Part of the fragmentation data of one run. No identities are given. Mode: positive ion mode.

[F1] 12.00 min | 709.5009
90.978 [4] / 551.324 [4] / 641.512 [100] / 642.512 [47] / 643.515 [11]

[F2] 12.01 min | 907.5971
283.263 [4] / 284.268 [3] / 311.295 [5] / 907.596 [100]

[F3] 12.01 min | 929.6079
283.262 [3] / 284.261 [2] / 311.293 [5] / 929.610 [100]

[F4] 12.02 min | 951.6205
283.270 [6] / 311.291 [8] / 864.080 [3] / 949.715 [5] / 951.621 [100]

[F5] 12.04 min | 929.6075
283.262 [4] / 311.296 [3] / 929.609 [100]

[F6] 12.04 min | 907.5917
311.292 [5] / 312.295 [2] / 907.596 [100]

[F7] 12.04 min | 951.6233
232.136 [3] / 311.293 [6] / 864.066 [5] / 864.569 [4] / 948.698 [4] / 949.708 [7] / 951.622 [100]

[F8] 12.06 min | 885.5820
283.260 [5] / 311.295 [4] / 885.582 [100]

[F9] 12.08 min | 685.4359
115.963 [3] / 615.495 [54] / 616.503 [20] / 617.510 [6] / 685.434 [100]

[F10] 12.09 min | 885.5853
283.260 [4] / 311.294 [4] / 819.542 [1] / 885.584 [100]

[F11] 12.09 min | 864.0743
283.259 [4] / 311.299 [3] / 312.297 [2] / 864.071 [100]

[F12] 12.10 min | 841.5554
262.255 [6] / 280.264 [8] / 281.269 [2] / 283.265 [3] / 311.293 [4] / 426.394 [2] / 664.623 [12] / 665.632 [5] / 682.636 [9] / 683.635 [6] / 841.555 [100]

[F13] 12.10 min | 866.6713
863.571 [86] / 864.071 [100] / 864.574 [47] / 865.075 [19] / 866.668 [97]

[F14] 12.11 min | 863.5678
283.264 [4] / 311.296 [4] / 861.624 [1] / 863.569 [100]

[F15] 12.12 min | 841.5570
280.260 [6] / 281.263 [3] / 283.265 [6] / 298.274 [5] / 311.292 [4] / 646.600 [4] / 664.628 [11] / 665.631 [4] / 682.636 [12] / 841.556 [100]

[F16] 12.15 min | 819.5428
283.270 [3] / 284.275 [3] / 311.293 [3] / 817.564 [4] / 819.544 [100]

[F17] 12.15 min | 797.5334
283.263 [4] / 311.294 [4] / 797.533 [100]

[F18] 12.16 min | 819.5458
311.295 [4] / 817.575 [3] / 819.542 [100]

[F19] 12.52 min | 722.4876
283.268 [4] / 311.291 [7] / 685.435 [27] / 686.441 [5] / 722.488 [100]

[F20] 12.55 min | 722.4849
685.437 [21] / 686.451 [7] / 722.486 [100]

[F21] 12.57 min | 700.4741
283.262 [3] / 311.293 [5] / 700.472 [100]

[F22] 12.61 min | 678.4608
311.299 [6] / 678.461 [100]

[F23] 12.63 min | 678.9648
677.432 [7] / 678.960 [100]

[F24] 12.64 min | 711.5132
643.529 [100] / 644.527 [43] / 645.530 [12]

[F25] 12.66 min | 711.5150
90.977 [7] / 643.528 [100] / 644.531 [38] / 645.540 [14]

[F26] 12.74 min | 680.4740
311.289 [8] / 617.513 [14] / 677.417 [6] / 678.960 [5] / 680.475 [100]

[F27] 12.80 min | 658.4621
657.450 [4] / 658.462 [100]

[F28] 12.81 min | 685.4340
115.962 [5] / 685.436 [100]

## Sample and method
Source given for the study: food metagenome
MS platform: maXis
Sample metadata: method: C18 RP-UHPLC, Bruker maXis Impact Q-TOF, positive mode LC-MS/MS; material: food and beverage; extract: ethanol
Data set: Global Foodomics dataset 3500
Keywords: food
